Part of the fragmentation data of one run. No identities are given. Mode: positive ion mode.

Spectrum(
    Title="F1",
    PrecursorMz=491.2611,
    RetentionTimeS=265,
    msms={86.0687: 260, 153.1273: 266, 167.1165: 266, 207.1402: 337, 218.0983: 234, 227.1272: 493, 231.1277: 227, 234.1195: 260, 257.1504: 234, 275.1300: 240, 289.1649: 240, 301.1637: 454, 335.1855: 539, 453.2512: 285, 471.2466: 272, 473.2552: 337, 489.2456: 519, 491.2643: 999}
)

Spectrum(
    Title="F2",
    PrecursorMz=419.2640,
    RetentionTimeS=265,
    msms={171.0186: 450, 174.0897: 387, 179.1099: 412, 181.1546: 400, 196.1045: 412, 203.1271: 662, 212.0935: 424, 235.1445: 437, 263.0858: 624, 323.1789: 400, 363.1709: 462, 363.1974: 400, 383.2490: 650, 384.2932: 437, 399.1519: 437, 399.2339: 412, 401.2523: 999, 417.2393: 924}
)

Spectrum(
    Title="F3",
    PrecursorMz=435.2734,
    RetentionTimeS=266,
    msms={90.9696: 169, 143.1092: 164, 149.0629: 174, 173.0847: 185, 182.1099: 185, 186.0764: 164, 211.1373: 196, 249.1202: 169, 265.1374: 180, 273.1580: 169, 276.1514: 180, 288.1395: 174, 317.1673: 222, 401.2496: 380, 418.2501: 301, 433.2256: 370, 433.2540: 650, 435.2701: 999}
)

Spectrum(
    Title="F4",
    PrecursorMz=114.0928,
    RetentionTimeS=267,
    msms={113.4612: 122, 114.0919: 999, 114.1261: 103}
)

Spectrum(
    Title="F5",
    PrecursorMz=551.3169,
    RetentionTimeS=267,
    msms={123.0505: 322, 125.0934: 314, 143.1056: 379, 171.1197: 330, 181.0939: 330, 212.0899: 362, 290.2084: 403, 297.2044: 322, 333.1417: 298, 335.1803: 306, 336.1837: 338, 349.1626: 306, 351.2025: 290, 353.2235: 266, 372.2007: 346, 461.2498: 330, 549.2979: 644, 551.3192: 999}
)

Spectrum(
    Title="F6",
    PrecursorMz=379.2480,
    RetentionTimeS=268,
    msms={103.0379: 837, 105.0713: 674, 115.0703: 883, 134.1038: 674, 149.1209: 766, 150.1050: 859, 153.0964: 651, 181.0859: 999, 181.1273: 766, 209.0816: 859, 211.0674: 674, 252.0907: 720, 260.1763: 837, 331.1818: 674, 335.2094: 720, 360.7147: 674, 372.6888: 651, 377.2331: 883}
)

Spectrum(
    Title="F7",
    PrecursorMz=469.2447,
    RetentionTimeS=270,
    msms={107.0834: 269, 127.1151: 171, 151.1218: 166, 207.1023: 254, 219.1666: 166, 221.1582: 243, 224.1207: 217, 235.0614: 166, 248.1194: 191, 281.1333: 223, 345.2114: 181, 353.2274: 176, 407.0474: 181, 435.2799: 191, 467.2229: 336, 467.2607: 326, 467.2903: 388, 469.2427: 999}
)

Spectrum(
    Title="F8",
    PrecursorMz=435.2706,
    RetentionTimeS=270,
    msms={135.0649: 89, 162.1235: 89, 213.1092: 121, 217.1635: 83, 234.1146: 83, 263.1271: 91, 276.1741: 86, 285.1820: 94, 301.2107: 89, 305.1336: 91, 375.2267: 106, 399.2329: 144, 399.2484: 89, 417.2229: 86, 419.2371: 104, 433.2196: 152, 433.2571: 238, 435.2692: 999}
)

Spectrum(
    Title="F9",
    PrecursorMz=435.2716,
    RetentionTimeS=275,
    msms={129.0945: 122, 173.0981: 138, 173.1243: 145, 175.0713: 142, 182.1237: 130, 211.0769: 145, 245.1418: 150, 273.1354: 142, 285.1628: 130, 304.1498: 122, 314.1568: 122, 341.8058: 130, 347.1950: 122, 355.1963: 130, 379.2468: 130, 433.2220: 177, 433.2602: 161, 435.2699: 999}
)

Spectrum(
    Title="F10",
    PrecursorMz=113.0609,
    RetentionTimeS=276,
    msms={112.8956: 138, 113.0353: 118, 113.0615: 999, 113.0949: 122}
)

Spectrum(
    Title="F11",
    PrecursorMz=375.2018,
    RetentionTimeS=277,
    msms={99.0824: 75, 104.0676: 59, 113.0609: 999, 113.1158: 56, 114.0624: 140, 114.0943: 82, 163.0431: 61, 176.0554: 63, 215.1438: 61, 218.0247: 63, 295.1899: 59, 315.1385: 77, 319.1247: 59, 320.2605: 61, 326.1679: 67, 335.1411: 65, 343.2134: 61, 357.1353: 59}
)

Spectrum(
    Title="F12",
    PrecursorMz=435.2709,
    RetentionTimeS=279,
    msms={113.0459: 68, 113.0637: 86, 119.1044: 72, 161.0877: 72, 188.1167: 64, 244.1397: 82, 245.1404: 90, 255.1678: 84, 319.1814: 62, 323.1644: 62, 343.6968: 72, 349.1789: 74, 379.2424: 66, 414.8315: 62, 417.2637: 82, 433.2130: 100, 433.2537: 213, 435.2704: 999}
)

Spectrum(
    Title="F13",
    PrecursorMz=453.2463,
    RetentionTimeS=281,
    msms={109.0668: 135, 135.0828: 147, 149.0992: 151, 169.0733: 127, 203.1040: 139, 237.0903: 131, 241.0717: 127, 249.1465: 143, 275.2089: 135, 295.1553: 151, 327.1789: 143, 335.1844: 197, 371.1876: 160, 435.3110: 143, 437.2444: 127, 451.2603: 237, 451.3037: 131, 453.2434: 999}
)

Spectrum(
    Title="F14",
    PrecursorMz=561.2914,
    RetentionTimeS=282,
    msms={199.0960: 617, 213.1122: 695, 214.1205: 328, 227.1306: 921, 263.1277: 320, 335.1837: 382, 337.1625: 367, 337.1980: 406, 351.1764: 367, 373.1867: 648, 383.2187: 429, 387.1034: 320, 387.1948: 593, 401.2127: 999, 507.2616: 359, 525.2661: 851, 543.2767: 921, 559.3212: 414}
)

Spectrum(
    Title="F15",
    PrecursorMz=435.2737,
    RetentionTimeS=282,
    msms={125.0581: 143, 167.0701: 171, 213.1126: 143, 225.0972: 130, 241.2019: 130, 245.1422: 126, 255.1646: 155, 259.1437: 135, 261.1577: 147, 269.1607: 135, 345.6564: 151, 377.2401: 143, 399.2348: 444, 417.2661: 163, 433.2007: 130, 433.2524: 330, 433.2986: 188, 435.2724: 999}
)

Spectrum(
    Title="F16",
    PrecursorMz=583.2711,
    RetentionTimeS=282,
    msms={125.0982: 231, 229.0705: 231, 233.1362: 219, 272.1223: 206, 282.1773: 306, 323.1811: 206, 394.2335: 250, 419.2418: 269, 451.2802: 206, 513.2129: 231, 521.2475: 244, 534.3597: 225, 545.3954: 250, 574.5684: 250, 580.3549: 287, 581.3257: 356, 581.3701: 281, 583.2739: 999}
)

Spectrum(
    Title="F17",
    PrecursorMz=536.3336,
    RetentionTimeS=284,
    msms={109.1005: 406, 177.0586: 366, 225.1485: 465, 258.1545: 396, 265.1457: 386, 323.1830: 366, 333.2062: 376, 335.1826: 593, 386.1857: 396, 419.2417: 663, 461.2590: 396, 517.3154: 623, 518.3228: 722, 519.2772: 475, 533.3063: 821, 533.3484: 406, 534.3012: 663, 536.3304: 999}
)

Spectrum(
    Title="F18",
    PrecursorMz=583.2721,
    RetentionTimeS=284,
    msms={119.0938: 330, 151.0710: 305, 197.1073: 330, 209.0854: 322, 251.1285: 314, 262.1084: 289, 277.1293: 305, 286.2200: 314, 293.2127: 297, 335.2210: 462, 337.1865: 347, 395.1850: 339, 423.2137: 297, 437.2104: 330, 581.3287: 578, 581.3422: 380, 581.3623: 429, 583.2750: 999}
)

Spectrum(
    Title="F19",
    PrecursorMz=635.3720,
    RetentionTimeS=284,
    msms={123.0776: 335, 169.1190: 203, 189.1135: 233, 197.0766: 203, 213.1172: 209, 227.1344: 227, 233.0850: 233, 349.1974: 221, 395.2274: 203, 415.2341: 239, 427.2299: 209, 435.2371: 239, 457.2531: 239, 484.3300: 209, 536.2775: 227, 617.3502: 251, 633.3550: 365, 635.3729: 999}
)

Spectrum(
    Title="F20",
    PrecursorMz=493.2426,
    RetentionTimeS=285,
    msms={83.0855: 50, 95.0450: 41, 95.0916: 48, 125.0575: 42, 145.1024: 48, 163.1552: 42, 189.1225: 45, 208.1591: 42, 223.1180: 42, 249.1472: 57, 257.1092: 42, 299.0934: 45, 389.2009: 45, 455.3088: 48, 476.7948: 48, 491.2563: 42, 491.2956: 139, 493.2419: 999}
)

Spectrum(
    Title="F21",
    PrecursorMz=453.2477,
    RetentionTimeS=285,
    msms={111.0477: 120, 139.1061: 112, 151.0758: 112, 155.1094: 138, 181.0798: 123, 185.1083: 131, 197.1128: 116, 199.1535: 123, 227.1256: 180, 290.1855: 120, 301.2153: 112, 313.1200: 127, 386.1033: 138, 395.2708: 112, 397.1894: 127, 446.5089: 135, 451.2665: 449, 453.2458: 999}
)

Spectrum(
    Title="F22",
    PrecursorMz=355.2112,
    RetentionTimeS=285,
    msms={107.0845: 517, 111.1190: 280, 165.0762: 359, 167.1052: 999, 168.1119: 263, 169.1230: 289, 180.0843: 307, 185.1191: 263, 189.0496: 289, 189.1078: 272, 189.1356: 280, 195.1188: 298, 238.1961: 298, 291.1939: 263, 292.1803: 307, 301.2165: 342, 319.2674: 324, 341.1914: 272}
)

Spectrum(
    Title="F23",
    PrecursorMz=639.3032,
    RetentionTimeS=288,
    msms={141.0856: 166, 143.0748: 180, 198.1509: 153, 208.1011: 158, 211.0937: 252, 227.1345: 252, 229.1485: 158, 232.0850: 153, 237.1853: 166, 283.1580: 153, 316.1818: 153, 396.2243: 158, 416.3047: 175, 451.1899: 175, 637.3163: 419, 637.3513: 162, 637.3899: 220, 639.2988: 999}
)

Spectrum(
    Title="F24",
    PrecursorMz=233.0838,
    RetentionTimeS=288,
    msms={109.1001: 888, 139.0798: 722, 153.0473: 999, 156.0354: 832, 163.0784: 749, 172.0277: 694, 195.0681: 777, 203.0841: 916, 213.0745: 666, 215.1253: 777}
)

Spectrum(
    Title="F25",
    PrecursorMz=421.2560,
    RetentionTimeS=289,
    msms={107.0962: 259, 113.0609: 175, 151.0735: 205, 191.1062: 193, 195.0994: 193, 195.1328: 180, 217.1439: 259, 259.1506: 180, 279.1685: 205, 358.0888: 180, 377.2076: 235, 377.2641: 180, 383.1938: 193, 394.1513: 241, 405.2296: 187, 419.2459: 259, 419.2724: 289, 421.2579: 999}
)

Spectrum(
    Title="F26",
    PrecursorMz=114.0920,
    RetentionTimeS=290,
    msms={108.9591: 166, 114.0938: 999}
)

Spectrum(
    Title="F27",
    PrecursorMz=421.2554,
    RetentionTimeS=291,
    msms={97.0946: 199, 182.1186: 182, 191.1118: 216, 203.1049: 187, 205.0622: 216, 212.1218: 221, 221.0912: 193, 238.1073: 193, 249.1601: 176, 293.1175: 193, 307.1863: 182, 355.2194: 199, 361.0950: 216, 383.1238: 193, 405.2415: 187, 419.2096: 375, 419.2417: 329, 421.2553: 999}
)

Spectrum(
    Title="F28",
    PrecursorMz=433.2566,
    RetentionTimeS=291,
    msms={111.0793: 236, 125.0652: 201, 135.1281: 208, 144.1207: 215, 167.1049: 243, 195.1385: 208, 200.0907: 215, 240.1645: 250, 245.1621: 201, 251.0876: 236, 304.1468: 284, 323.1439: 208, 333.1653: 208, 369.2234: 257, 413.2929: 243, 417.2253: 215, 431.2654: 270, 433.2590: 999}
)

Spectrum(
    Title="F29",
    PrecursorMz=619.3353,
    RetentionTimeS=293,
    msms={99.0410: 596, 183.1061: 841, 227.1729: 578, 245.1380: 596, 255.0601: 596, 294.2093: 684, 300.1587: 613, 302.0974: 596, 305.1789: 719, 309.1683: 701, 335.2094: 823, 369.1963: 631, 475.3394: 648, 599.2710: 736, 602.3990: 666, 616.8795: 841, 617.3303: 999, 617.3748: 911}
)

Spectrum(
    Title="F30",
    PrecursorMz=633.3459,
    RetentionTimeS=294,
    msms={160.1070: 473, 173.1192: 486, 215.0391: 500, 229.1270: 715, 245.1451: 500, 249.1165: 500, 253.1460: 715, 255.1376: 715, 377.2100: 486, 402.2168: 648, 471.2497: 567, 562.3387: 540, 575.3193: 526, 597.3202: 553, 613.3205: 513, 630.8419: 500, 631.2258: 662, 631.3421: 999}
)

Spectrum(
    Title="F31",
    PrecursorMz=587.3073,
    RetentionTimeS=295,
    msms={161.1066: 364, 189.1135: 406, 213.1137: 618, 227.1305: 779, 245.1412: 601, 289.1385: 390, 319.1896: 356, 383.2007: 584, 383.2139: 559, 385.2185: 652, 399.2030: 719, 414.2206: 415, 551.2865: 440, 553.3412: 356, 567.3276: 457, 569.2964: 999, 570.2953: 559, 571.3236: 347}
)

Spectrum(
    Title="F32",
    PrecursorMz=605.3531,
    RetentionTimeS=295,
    msms={170.1165: 569, 171.1058: 326, 227.1285: 999, 228.1299: 375, 245.1424: 312, 278.2345: 312, 351.1774: 298, 387.2477: 340, 398.2292: 319, 413.2137: 402, 415.2355: 347, 416.2496: 361, 417.2553: 381, 445.2427: 430, 569.2980: 583, 585.3593: 416, 587.3492: 500, 603.3534: 812}
)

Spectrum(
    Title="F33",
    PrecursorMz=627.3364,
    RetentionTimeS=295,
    msms={107.0530: 153, 171.1232: 183, 209.1576: 288, 265.1286: 240, 275.1538: 153, 327.2523: 161, 363.1528: 170, 366.2218: 157, 395.2039: 166, 410.8512: 157, 437.1705: 148, 454.1968: 175, 467.1839: 157, 547.0724: 148, 581.3828: 153, 624.3404: 410, 625.3289: 349, 627.3324: 999}
)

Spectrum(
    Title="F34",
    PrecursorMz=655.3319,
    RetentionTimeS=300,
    msms={87.0434: 189, 95.0878: 174, 163.1146: 169, 184.0730: 363, 189.1112: 204, 212.0997: 194, 227.1340: 373, 241.1578: 174, 323.1651: 194, 359.1824: 184, 409.2363: 204, 440.2412: 179, 467.2202: 209, 481.2365: 189, 591.5195: 184, 652.3678: 224, 653.3544: 457, 655.3313: 999}
)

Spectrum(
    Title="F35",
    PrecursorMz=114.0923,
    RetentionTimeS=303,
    msms={114.0921: 999, 114.1137: 96}
)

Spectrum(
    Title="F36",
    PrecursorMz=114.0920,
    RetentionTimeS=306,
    msms={79.0390: 161, 114.0928: 999}
)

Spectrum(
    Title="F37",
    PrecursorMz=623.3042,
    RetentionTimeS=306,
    msms={203.1253: 28, 209.0743: 46, 211.0940: 38, 227.1289: 36, 228.1313: 35, 250.1257: 27, 337.2340: 28, 435.1983: 70, 436.2137: 28, 437.2164: 108, 438.2194: 36, 577.3458: 30, 579.2998: 33, 603.3390: 31, 603.3782: 27, 621.3494: 66, 621.3984: 46, 623.3054: 999}
)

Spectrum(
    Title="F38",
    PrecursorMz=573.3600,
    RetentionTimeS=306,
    msms={125.0958: 164, 143.1070: 196, 171.1021: 238, 189.1117: 587, 227.1262: 730, 245.1378: 541, 277.1739: 161, 311.2212: 175, 345.2607: 189, 369.2278: 786, 387.2406: 999, 388.2409: 245, 397.2256: 213, 415.2337: 730, 539.3189: 538, 555.3221: 210, 557.3326: 737, 558.3376: 328}
)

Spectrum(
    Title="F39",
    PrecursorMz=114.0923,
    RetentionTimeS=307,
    msms={99.0409: 223, 114.0935: 999}
)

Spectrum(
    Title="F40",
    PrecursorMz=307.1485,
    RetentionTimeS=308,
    msms={107.0906: 276, 151.1294: 216, 153.0930: 231, 157.0996: 224, 189.0438: 261, 209.0483: 663, 217.1287: 276, 222.0984: 246, 231.1155: 224, 232.1004: 216, 235.0852: 485, 235.1321: 239, 237.1102: 246, 245.0713: 358, 263.0799: 999, 298.1637: 276, 305.1601: 268, 307.1488: 805}
)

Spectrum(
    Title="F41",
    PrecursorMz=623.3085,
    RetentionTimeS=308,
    msms={95.0526: 181, 107.0877: 164, 123.0843: 202, 143.1083: 181, 205.1214: 142, 209.0784: 159, 227.1664: 146, 229.1518: 159, 246.1414: 194, 265.1010: 155, 267.1225: 190, 301.1111: 146, 435.2001: 190, 491.7596: 146, 620.3726: 142, 621.3334: 224, 621.3748: 202, 623.3047: 999}
)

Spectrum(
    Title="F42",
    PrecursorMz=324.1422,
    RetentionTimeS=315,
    msms={93.0727: 500, 107.0814: 559, 119.0759: 544, 123.1163: 514, 125.1002: 441, 155.0344: 617, 165.1243: 456, 171.0755: 441, 185.0957: 735, 192.0564: 529, 194.1179: 514, 199.0713: 456, 227.1120: 544, 250.1343: 529, 259.1554: 456, 271.2093: 529, 277.1398: 999, 324.1383: 647}
)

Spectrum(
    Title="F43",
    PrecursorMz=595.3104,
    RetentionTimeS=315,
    msms={123.0837: 134, 157.1093: 134, 209.1048: 163, 281.2108: 150, 299.1062: 142, 323.2676: 163, 376.9919: 163, 381.1989: 192, 407.2058: 238, 434.3416: 142, 540.3182: 167, 571.7162: 167, 575.4029: 155, 578.2980: 159, 579.3615: 176, 592.3433: 196, 593.3129: 347, 595.3087: 999}
)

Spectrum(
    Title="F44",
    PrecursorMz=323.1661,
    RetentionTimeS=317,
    msms={125.0605: 116, 131.0865: 94, 133.0649: 104, 151.0736: 84, 157.0659: 88, 174.0846: 86, 175.0754: 116, 176.0838: 144, 177.0911: 172, 185.0934: 124, 188.0869: 80, 217.0938: 84, 224.0845: 78, 259.1715: 88, 289.2193: 88, 305.1798: 100, 321.2037: 158, 323.1631: 999}
)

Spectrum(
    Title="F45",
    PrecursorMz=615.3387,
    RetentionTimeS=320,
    msms={125.0949: 540, 141.0899: 319, 167.0704: 270, 171.1034: 432, 189.1126: 421, 191.1034: 281, 227.1294: 292, 228.1310: 335, 249.1347: 275, 291.1974: 308, 399.2361: 389, 409.2231: 405, 416.2410: 259, 423.2518: 270, 427.2368: 551, 611.3340: 356, 612.3395: 999, 613.3425: 410}
)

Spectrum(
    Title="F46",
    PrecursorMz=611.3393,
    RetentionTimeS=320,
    msms={135.1117: 93, 138.1073: 96, 163.0739: 108, 167.1116: 91, 195.1300: 98, 227.1317: 111, 245.1494: 103, 258.1417: 98, 263.1120: 139, 275.2064: 93, 351.1845: 98, 351.2227: 114, 436.2296: 108, 579.3192: 111, 593.3790: 96, 597.3249: 106, 609.3266: 209, 611.3396: 999}
)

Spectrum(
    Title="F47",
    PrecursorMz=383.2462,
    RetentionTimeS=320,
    msms={107.0880: 579, 137.0609: 639, 166.1193: 599, 177.1248: 639, 200.9845: 599, 205.0848: 659, 215.0565: 699, 260.1582: 779, 264.1888: 959, 266.1962: 659, 276.1719: 619, 278.2077: 639, 280.1409: 779, 293.2161: 999, 331.1833: 599, 367.2585: 619, 379.1617: 659, 381.2159: 599}
)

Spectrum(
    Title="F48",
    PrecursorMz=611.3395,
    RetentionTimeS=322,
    msms={105.0369: 297, 149.0575: 369, 180.1188: 378, 195.0267: 333, 205.1159: 342, 221.1539: 513, 234.1012: 306, 250.1507: 306, 262.1821: 351, 282.1674: 306, 286.2431: 306, 337.1041: 306, 481.2749: 342, 591.3181: 333, 595.3236: 378, 609.3193: 576, 609.3621: 486, 611.3432: 999}
)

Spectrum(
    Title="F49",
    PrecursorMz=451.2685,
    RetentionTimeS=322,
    msms={85.0813: 215, 125.0983: 584, 131.0887: 230, 151.0659: 300, 165.0684: 223, 219.0817: 215, 225.1167: 223, 255.0947: 215, 263.1620: 999, 275.0706: 269, 289.2361: 215, 309.2518: 230, 316.6747: 215, 389.1768: 215, 404.2128: 261, 435.1398: 277, 449.2644: 392, 451.2693: 968}
)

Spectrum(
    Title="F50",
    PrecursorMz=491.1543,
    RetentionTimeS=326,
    msms={101.0668: 161, 105.0342: 183, 109.0901: 129, 125.1230: 158, 134.1090: 158, 160.9902: 222, 169.1256: 129, 175.1110: 143, 207.1405: 118, 221.1236: 122, 249.0405: 143, 273.0862: 140, 331.2358: 125, 334.1002: 999, 371.0939: 150, 458.3609: 125, 475.1107: 319, 489.2451: 122}
)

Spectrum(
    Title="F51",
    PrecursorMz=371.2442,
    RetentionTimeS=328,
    msms={91.0667: 250, 93.0731: 267, 109.1016: 276, 125.0949: 293, 150.0789: 319, 151.1137: 267, 167.1064: 250, 173.1375: 293, 185.1192: 293, 189.1152: 267, 195.1355: 284, 199.0665: 250, 237.1493: 250, 248.2397: 362, 275.2395: 276, 281.0884: 276, 345.7126: 250, 371.2407: 999}
)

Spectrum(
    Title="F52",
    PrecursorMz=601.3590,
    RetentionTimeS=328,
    msms={133.1008: 391, 165.1173: 316, 184.1613: 308, 189.1127: 358, 227.1262: 450, 245.1378: 391, 319.1359: 283, 321.0706: 325, 360.1758: 283, 381.6749: 366, 413.2194: 450, 420.7101: 291, 457.2105: 291, 569.3306: 300, 581.3212: 375, 583.3563: 350, 598.3323: 400, 599.3373: 999}
)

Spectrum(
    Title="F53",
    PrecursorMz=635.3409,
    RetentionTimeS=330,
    msms={96.0846: 83, 121.0621: 144, 183.1034: 125, 227.1249: 151, 249.1098: 118, 259.1806: 85, 281.2229: 90, 319.2276: 184, 337.1064: 158, 448.2389: 109, 478.2441: 87, 525.4854: 87, 615.3451: 151, 617.3817: 85, 617.4017: 99, 632.3531: 97, 633.3856: 269, 635.3425: 999}
)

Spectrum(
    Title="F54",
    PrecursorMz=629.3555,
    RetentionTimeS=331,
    msms={153.0894: 675, 177.0927: 333, 205.1283: 342, 227.1285: 526, 245.1390: 438, 263.0890: 350, 415.2348: 447, 423.2267: 333, 441.2470: 543, 443.2236: 421, 475.2777: 342, 576.3217: 377, 590.4033: 350, 593.3316: 999, 594.3395: 561, 611.3408: 491, 613.3519: 350, 626.3418: 473}
)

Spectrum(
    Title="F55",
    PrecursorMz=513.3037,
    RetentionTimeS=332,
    msms={121.1035: 217, 175.1133: 263, 213.1106: 270, 223.1326: 243, 227.1284: 309, 231.1156: 256, 241.1370: 210, 243.1650: 210, 255.1456: 230, 281.1213: 210, 290.1851: 210, 291.1697: 210, 329.1527: 217, 393.3167: 217, 401.1955: 217, 467.2583: 999, 511.3346: 565, 513.3020: 500}
)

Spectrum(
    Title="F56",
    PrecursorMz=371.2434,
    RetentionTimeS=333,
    msms={123.0821: 62, 125.0951: 142, 126.1047: 73, 127.1106: 67, 127.1161: 103, 139.1105: 64, 143.1059: 71, 153.1411: 82, 185.1296: 90, 189.1036: 88, 227.0614: 80, 228.1309: 71, 231.2093: 64, 234.1163: 67, 243.2194: 69, 300.1684: 71, 328.6830: 75, 371.2428: 999}
)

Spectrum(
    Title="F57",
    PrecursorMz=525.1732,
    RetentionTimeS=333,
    msms={106.0290: 42, 106.0504: 53, 107.0506: 42, 165.1297: 43, 181.0875: 51, 189.1095: 68, 227.0554: 41, 235.1382: 46, 235.1718: 41, 295.1042: 43, 310.1278: 45, 350.1694: 42, 360.2720: 162, 361.2798: 67, 393.2296: 42, 447.3205: 50, 523.2913: 54, 525.1725: 999}
)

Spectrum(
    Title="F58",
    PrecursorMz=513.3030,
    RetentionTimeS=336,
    msms={97.0648: 250, 99.0427: 409, 150.1052: 250, 169.0888: 257, 183.1009: 348, 187.0338: 272, 281.1543: 272, 287.0856: 257, 399.2588: 272, 401.2309: 265, 403.1719: 288, 467.2597: 545, 467.3050: 295, 468.2509: 303, 475.7287: 325, 481.2873: 272, 511.3338: 379, 513.2999: 999}
)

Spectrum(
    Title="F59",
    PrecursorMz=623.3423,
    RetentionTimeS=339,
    msms={119.0892: 387, 167.0624: 279, 199.0802: 271, 201.1706: 287, 220.1353: 294, 225.1272: 271, 227.1278: 287, 279.1182: 256, 295.1676: 279, 357.2370: 279, 366.7089: 279, 415.2415: 263, 449.1929: 279, 488.2729: 318, 540.0250: 263, 605.3967: 318, 621.3623: 604, 623.3364: 999}
)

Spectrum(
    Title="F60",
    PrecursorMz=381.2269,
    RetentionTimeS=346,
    msms={86.0593: 720, 99.0783: 640, 113.0605: 600, 119.0868: 760, 141.0359: 659, 163.0707: 659, 181.0872: 540, 224.1357: 620, 225.1207: 600, 233.1266: 520, 243.0514: 580, 243.1414: 699, 285.1451: 999, 343.2301: 520, 347.2599: 640, 361.2598: 580, 371.6901: 520, 372.2317: 679}
)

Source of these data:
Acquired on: maXis
Run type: blank
Method: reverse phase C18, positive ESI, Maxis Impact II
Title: Lululemon clothes study
Repository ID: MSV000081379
